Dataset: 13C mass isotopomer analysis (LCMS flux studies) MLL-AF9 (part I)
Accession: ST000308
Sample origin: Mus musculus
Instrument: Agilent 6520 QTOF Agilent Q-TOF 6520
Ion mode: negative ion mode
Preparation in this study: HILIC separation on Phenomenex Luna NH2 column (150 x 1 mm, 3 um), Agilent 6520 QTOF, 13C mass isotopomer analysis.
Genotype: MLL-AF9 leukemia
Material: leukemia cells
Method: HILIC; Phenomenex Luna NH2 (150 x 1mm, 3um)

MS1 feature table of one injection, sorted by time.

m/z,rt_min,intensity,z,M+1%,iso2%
517.259,27.37,1.7e3,-,-,-
136.890,27.37,1.6e3,-,-,-
457.244,27.39,4.8e3,2,49,-
645.448,27.39,3.9e3,-,-,-
525.131,27.39,3.6e3,1,48,-
965.514,27.39,2.8e3,-,-,-
289.061,27.39,2.3e3,-,-,-
635.350,27.39,1.4e3,-,-,-
458.240,27.41,1.9e3,-,-,-
915.500,27.42,5.0e3,1,49,32
1141.584,27.42,1.2e3,-,-,-
452.160,27.44,2.5e3,-,-,-
744.549,27.44,2.0e3,-,-,-
269.067,27.44,1.2e3,-,-,-
724.512,27.44,1.2e3,-,-,-
451.160,27.46,4.8e3,-,-,-
819.304,27.46,3.1e3,1,65,36
793.308,27.46,2.4e3,1,67,53
897.284,27.46,1.5e3,1,86,-
470.753,27.46,1.4e3,-,-,-
941.514,27.47,2.6e3,1,55,-
463.138,27.47,2.1e3,-,-,-
782.493,27.47,1.4e3,-,-,-
673.115,27.47,1.2e3,-,-,-
471.259,27.49,3.3e3,2,44,-
818.472,27.49,2.8e3,1,66,54
470.253,27.51,4.0e3,-,-,-
966.517,27.51,1.9e3,1,91,-
483.258,27.51,1.5e3,-,-,-
661.378,27.51,1.2e3,-,-,-
646.452,27.52,1.8e3,-,-,-
529.282,27.52,1.2e3,-,-,-
675.486,27.54,2.1e3,-,-,-
176.044,27.54,1.6e3,-,-,-
761.759,27.54,1.2e3,-,-,-
482.754,27.56,1.7e3,-,-,-
423.093,27.57,2.0e3,-,-,-
421.096,27.57,1.8e3,-,-,-
820.565,27.57,1.2e3,-,-,-
607.055,27.59,3.9e3,1,53,61
